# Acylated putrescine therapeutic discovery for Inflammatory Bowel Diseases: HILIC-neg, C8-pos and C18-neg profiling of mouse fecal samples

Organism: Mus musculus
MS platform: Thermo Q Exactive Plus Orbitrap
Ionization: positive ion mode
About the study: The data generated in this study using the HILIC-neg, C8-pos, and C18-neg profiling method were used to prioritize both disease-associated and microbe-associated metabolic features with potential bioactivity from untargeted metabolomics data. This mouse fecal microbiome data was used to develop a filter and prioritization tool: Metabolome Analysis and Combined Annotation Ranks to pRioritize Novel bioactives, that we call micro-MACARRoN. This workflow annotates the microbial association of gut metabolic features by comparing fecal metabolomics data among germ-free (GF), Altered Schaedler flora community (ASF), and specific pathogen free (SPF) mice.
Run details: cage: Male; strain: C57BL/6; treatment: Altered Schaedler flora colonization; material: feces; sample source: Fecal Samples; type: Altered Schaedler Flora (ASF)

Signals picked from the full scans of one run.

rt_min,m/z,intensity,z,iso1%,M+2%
3.60,439.289,1.1e6,1,23,-
3.60,461.271,9.4e5,-,-,-
3.60,358.258,3.3e5,-,-,-
3.60,359.269,3.0e5,1,34,-
3.61,347.242,3.0e5,-,-,-
3.61,240.195,7.1e5,-,-,-
3.61,377.135,3.6e5,1,28,-
3.61,509.356,3.4e5,1,29,-
3.61,311.221,3.1e5,1,19,-
3.62,355.153,3.9e5,1,22,-
3.62,256.190,3.0e5,-,-,-
3.62,464.282,6.7e5,1,29,-
3.62,460.243,5.4e5,1,31,-
3.62,401.337,4.8e5,1,24,-
3.63,298.177,4.1e5,-,-,-
3.63,517.330,4.1e5,1,36,-
3.63,318.274,3.5e5,-,-,-
3.63,279.093,2.9e5,-,-,-
3.63,243.195,7.9e5,-,-,-
3.63,255.158,2.3e5,-,-,-
3.64,510.271,3.3e5,1,31,-
3.64,501.305,3.2e5,-,-,-
3.64,442.337,2.9e5,-,-,-
3.64,563.289,9.7e5,1,28,7
3.64,537.320,3.5e5,-,-,-
3.65,378.211,1.2e6,1,21,-
3.65,588.394,1.1e6,1,35,-
3.65,333.263,3.8e5,1,26,-
3.65,383.242,3.7e5,1,24,-
3.65,234.185,3.3e5,-,-,-
3.65,242.175,5.9e5,1,16,-
3.65,355.245,5.0e5,1,24,-
3.65,655.329,3.5e5,1,40,-
3.66,632.420,7.3e5,1,31,-
3.66,487.287,6.0e5,1,17,-
3.66,455.261,3.8e5,1,23,-
3.66,450.306,2.6e5,-,-,-
3.66,316.248,7.9e5,1,20,-
3.66,571.311,2.3e5,-,-,-
3.67,308.221,5.9e5,1,26,-
3.67,348.214,4.2e5,1,23,-
3.67,676.446,4.1e5,1,40,-
3.67,392.209,3.9e5,1,17,-
3.67,512.342,3.9e5,-,-,-
3.67,546.273,2.5e5,-,-,-
3.67,545.308,2.7e5,-,-,-
3.68,251.000,8.7e5,-,-,-
3.68,252.997,5.7e5,-,-,-
3.68,653.312,3.0e5,-,-,-
3.68,298.198,1.3e6,1,18,-
3.68,529.313,8.0e5,1,31,-
3.68,348.274,2.7e5,-,-,-
3.69,386.253,1.1e6,1,21,-
3.69,528.337,2.5e5,-,-,-
3.69,562.303,4.6e5,1,26,-
3.69,279.216,2.8e5,-,-,-
3.70,371.240,3.6e5,1,23,-
3.70,353.229,3.4e5,1,25,-
3.70,399.261,2.5e5,-,-,-
3.70,277.143,2.3e5,-,-,-
3.71,377.279,8.2e5,1,24,-
3.71,235.169,5.6e5,1,18,-
3.71,267.195,4.0e5,1,16,-
3.71,615.337,3.8e5,1,45,-
3.71,382.258,3.5e5,-,-,-
3.71,390.357,2.9e5,1,30,-
3.71,573.327,2.8e5,1,28,-
3.71,519.313,1.0e6,1,22,-
3.71,534.254,4.4e5,1,35,-
3.71,375.227,4.2e5,-,-,-
3.71,416.300,4.1e5,1,28,-
3.71,548.343,2.5e5,-,-,-
3.72,613.299,1.2e6,1,34,10
3.72,383.266,4.6e5,-,-,-
3.72,497.331,3.3e5,1,28,-
3.72,585.327,1.4e6,1,39,7
3.72,259.209,7.8e5,-,-,-
3.72,417.272,7.1e5,-,-,-
3.74,553.293,5.8e5,1,22,-
3.74,548.324,4.0e5,1,25,-
3.74,527.298,2.8e5,-,-,-
3.74,469.224,2.7e5,-,-,-
3.74,602.410,1.4e6,1,28,8
3.74,597.327,1.3e6,1,37,-
3.74,553.337,7.6e5,1,34,-
3.74,619.309,4.9e5,1,36,-
3.74,399.180,3.8e5,-,-,-
3.74,573.290,2.7e5,1,48,-
3.74,421.303,2.6e5,-,-,-
3.74,689.345,2.3e5,1,38,-
3.74,542.283,8.1e5,1,32,-
3.74,223.063,6.3e5,-,-,-
3.74,359.189,4.6e5,1,24,-
3.74,339.177,3.5e5,-,-,-
3.74,524.274,3.3e5,1,29,-
3.74,377.198,2.9e5,-,-,-
3.74,273.205,2.6e5,-,-,-
3.74,458.347,2.5e5,-,-,-
3.74,241.179,2.4e5,-,-,-
3.75,646.436,8.1e5,1,40,-
